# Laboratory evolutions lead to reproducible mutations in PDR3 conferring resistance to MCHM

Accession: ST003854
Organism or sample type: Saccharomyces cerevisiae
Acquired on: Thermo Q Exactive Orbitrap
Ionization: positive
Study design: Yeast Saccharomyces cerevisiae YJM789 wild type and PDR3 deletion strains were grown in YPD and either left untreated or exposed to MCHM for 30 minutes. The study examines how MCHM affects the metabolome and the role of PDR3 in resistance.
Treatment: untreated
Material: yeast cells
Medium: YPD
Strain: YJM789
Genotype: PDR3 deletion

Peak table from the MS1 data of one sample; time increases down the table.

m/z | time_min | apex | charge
80.050 | 1.86 | 3.1e5 | -
76.021 | 1.86 | 2.4e5 | -
230.248 | 1.86 | 1.6e5 | -
269.114 | 1.87 | 1.8e6 | -
229.143 | 1.87 | 1.5e6 | -
529.299 | 1.87 | 1.3e6 | -
231.098 | 1.87 | 1.2e6 | -
148.081 | 1.87 | 1.1e6 | -
297.109 | 1.87 | 1.0e6 | -
346.047 | 1.87 | 6.6e5 | -
280.139 | 1.87 | 5.7e5 | -
428.251 | 1.87 | 5.7e5 | -
373.208 | 1.87 | 4.5e5 | -
134.052 | 1.87 | 3.7e5 | -
345.225 | 1.87 | 3.5e5 | -
125.083 | 1.87 | 2.7e5 | -
115.051 | 1.87 | 2.3e5 | -
136.076 | 1.87 | 1.6e5 | -
201.087 | 1.88 | 1.4e6 | -
471.257 | 1.88 | 1.1e6 | 1
251.070 | 1.88 | 1.0e6 | -
302.135 | 1.88 | 9.0e5 | -
130.087 | 1.88 | 8.3e5 | -
320.182 | 1.88 | 8.2e5 | -
336.311 | 1.88 | 7.8e5 | 1
357.214 | 1.88 | 5.9e5 | -
494.222 | 1.88 | 5.8e5 | -
70.066 | 1.88 | 5.7e5 | -
274.151 | 1.88 | 5.6e5 | -
566.294 | 1.88 | 5.5e5 | -
362.192 | 1.88 | 5.0e5 | -
364.342 | 1.88 | 4.0e5 | -
126.067 | 1.88 | 3.9e5 | -
380.337 | 1.88 | 3.4e5 | -
228.991 | 1.88 | 3.0e5 | -
185.984 | 1.88 | 1.8e5 | -
118.050 | 1.88 | 1.3e5 | -
112.051 | 1.90 | 2.1e6 | -
303.167 | 1.90 | 1.2e6 | 1
317.182 | 1.90 | 1.2e6 | -
555.315 | 1.90 | 1.1e6 | -
296.125 | 1.90 | 9.7e5 | -
432.209 | 1.90 | 8.1e5 | -
373.191 | 1.90 | 6.7e5 | -
375.188 | 1.90 | 6.6e5 | -
353.122 | 1.90 | 6.3e5 | -
274.104 | 1.90 | 4.8e5 | -
390.187 | 1.90 | 4.2e5 | -
442.229 | 1.90 | 4.0e5 | -
445.229 | 1.90 | 2.1e5 | -
256.176 | 1.90 | 1.7e5 | -
268.104 | 1.90 | 1.4e5 | -
222.113 | 1.90 | 1.3e5 | -
240.096 | 1.91 | 2.0e6 | -
337.149 | 1.91 | 1.9e6 | -
255.109 | 1.91 | 1.7e6 | -
600.336 | 1.91 | 1.5e6 | -
202.130 | 1.91 | 8.4e5 | -
446.225 | 1.91 | 6.0e5 | -
266.075 | 1.91 | 5.5e5 | -
493.239 | 1.91 | 4.8e5 | 1
286.140 | 1.91 | 4.7e5 | -
395.156 | 1.91 | 3.3e5 | -
357.188 | 1.91 | 2.5e5 | -
304.300 | 1.91 | 1.7e5 | -
148.074 | 1.92 | 2.1e6 | -
149.027 | 1.92 | 1.5e6 | -
188.035 | 1.92 | 1.4e6 | -
107.047 | 1.92 | 1.3e6 | -
169.059 | 1.92 | 1.2e6 | -
75.056 | 1.92 | 9.0e5 | -
132.054 | 1.92 | 6.7e5 | -
367.135 | 1.92 | 4.9e5 | -
194.118 | 1.92 | 4.8e5 | -
281.080 | 1.92 | 4.3e5 | -
249.099 | 1.92 | 3.7e5 | -
448.166 | 1.92 | 2.3e5 | -
141.114 | 1.92 | 1.6e5 | -
71.061 | 1.92 | 1.3e5 | -
262.140 | 1.94 | 1.8e6 | 1
229.119 | 1.94 | 1.4e6 | -
172.072 | 1.94 | 8.4e5 | -
499.288 | 1.94 | 8.4e5 | -
89.507 | 1.94 | 6.9e5 | -
469.241 | 1.94 | 5.8e5 | -
685.353 | 1.94 | 5.1e5 | -
590.125 | 1.94 | 3.6e5 | -
376.172 | 1.94 | 3.5e5 | -
418.194 | 1.94 | 3.4e5 | -
83.072 | 1.94 | 3.1e5 | -
386.203 | 1.94 | 2.7e5 | -
143.082 | 1.94 | 2.6e5 | -
458.224 | 1.94 | 2.6e5 | -
129.103 | 1.94 | 1.8e5 | -
408.368 | 1.94 | 1.6e5 | -
59.061 | 1.94 | 1.2e5 | -
327.167 | 1.95 | 2.0e6 | 1
278.658 | 1.95 | 1.4e6 | -
260.124 | 1.95 | 1.3e6 | -
320.146 | 1.95 | 1.2e6 | -
322.143 | 1.95 | 1.1e6 | -
357.177 | 1.95 | 1.0e6 | -
289.151 | 1.95 | 1.0e6 | -
373.172 | 1.95 | 9.2e5 | -
334.161 | 1.95 | 7.8e5 | -
368.145 | 1.95 | 3.2e5 | -
148.097 | 1.95 | 3.2e5 | -
419.214 | 1.95 | 2.4e5 | -
274.274 | 1.95 | 2.0e5 | -
134.058 | 1.96 | 2.1e6 | -
251.114 | 1.96 | 1.7e6 | -
187.108 | 1.96 | 1.6e6 | -
381.175 | 1.96 | 1.3e6 | -
333.177 | 1.96 | 6.6e5 | -
367.159 | 1.96 | 6.5e5 | -
284.086 | 1.96 | 6.2e5 | -
499.117 | 1.96 | 5.4e5 | -
306.166 | 1.96 | 4.8e5 | -
70.030 | 1.96 | 3.7e5 | -
228.007 | 1.96 | 3.3e5 | -
460.240 | 1.96 | 3.1e5 | -
127.087 | 1.96 | 2.7e5 | -
300.200 | 1.96 | 2.4e5 | -
117.038 | 1.96 | 2.4e5 | -
290.171 | 1.96 | 1.8e5 | -
433.193 | 1.96 | 1.7e5 | -
142.086 | 1.96 | 1.6e5 | -
283.152 | 1.96 | 1.2e5 | -
215.127 | 1.98 | 2.2e6 | -
155.082 | 1.98 | 1.3e6 | -
464.217 | 1.98 | 1.2e6 | -
240.052 | 1.98 | 1.0e6 | -
365.106 | 1.98 | 9.9e5 | -
150.076 | 1.98 | 6.6e5 | -
391.183 | 1.98 | 6.1e5 | -
219.539 | 1.98 | 5.8e5 | -
452.212 | 1.98 | 4.6e5 | -
331.209 | 1.98 | 4.1e5 | -
377.203 | 1.98 | 3.8e5 | -
261.131 | 1.98 | 1.7e5 | -
356.076 | 1.98 | 1.6e5 | -
204.087 | 1.98 | 1.4e5 | -
113.035 | 1.98 | 1.3e5 | -
304.162 | 1.99 | 1.8e6 | -
527.283 | 1.99 | 1.3e6 | -
531.278 | 1.99 | 1.2e6 | -
444.245 | 1.99 | 5.3e5 | -
683.373 | 1.99 | 5.3e5 | -
242.150 | 1.99 | 5.1e5 | -
199.083 | 1.99 | 4.6e5 | -
405.198 | 1.99 | 3.7e5 | -
232.066 | 1.99 | 3.7e5 | -
415.162 | 1.99 | 2.8e5 | -
547.199 | 1.99 | 2.6e5 | -
549.265 | 1.99 | 2.5e5 | -
705.353 | 1.99 | 1.9e5 | -
103.070 | 1.99 | 1.5e5 | -
351.177 | 1.99 | 1.5e5 | -
515.214 | 2.00 | 2.1e6 | -
499.251 | 2.00 | 1.7e6 | 1
238.045 | 2.00 | 1.0e6 | -
270.106 | 2.00 | 7.3e5 | -
104.107 | 2.00 | 6.8e5 | -
125.000 | 2.00 | 6.3e5 | -
259.108 | 2.00 | 5.6e5 | -
196.085 | 2.00 | 5.2e5 | -
574.130 | 2.00 | 5.2e5 | -
198.053 | 2.00 | 5.1e5 | -
184.074 | 2.00 | 5.0e5 | -
616.295 | 2.00 | 4.0e5 | -
58.066 | 2.00 | 3.8e5 | -
82.053 | 2.00 | 3.3e5 | -
64.527 | 2.00 | 2.6e5 | -
361.208 | 2.00 | 2.4e5 | -
124.040 | 2.00 | 2.3e5 | -
371.240 | 2.00 | 1.7e5 | -
136.076 | 2.00 | 1.3e5 | -
62.061 | 2.00 | 1.1e5 | -
371.709 | 2.02 | 1.8e6 | -
296.066 | 2.02 | 1.5e6 | -
347.193 | 2.02 | 1.4e6 | -
742.410 | 2.02 | 1.3e6 | -
170.045 | 2.02 | 1.1e6 | -
89.507 | 2.02 | 9.8e5 | -
465.207 | 2.02 | 8.3e5 | -
86.097 | 2.02 | 8.3e5 | -
227.064 | 2.02 | 7.8e5 | -
501.267 | 2.02 | 6.5e5 | -
536.245 | 2.02 | 5.4e5 | -
206.080 | 2.02 | 5.0e5 | -
362.156 | 2.02 | 3.3e5 | -
389.203 | 2.02 | 2.6e5 | -
141.066 | 2.02 | 2.2e5 | -
457.241 | 2.02 | 1.9e5 | -
495.256 | 2.02 | 1.6e5 | -
126.055 | 2.02 | 1.2e5 | -
267.109 | 2.03 | 1.9e6 | 1
198.085 | 2.03 | 1.6e6 | -
450.199 | 2.03 | 1.4e6 | -
276.156 | 2.03 | 1.4e6 | -
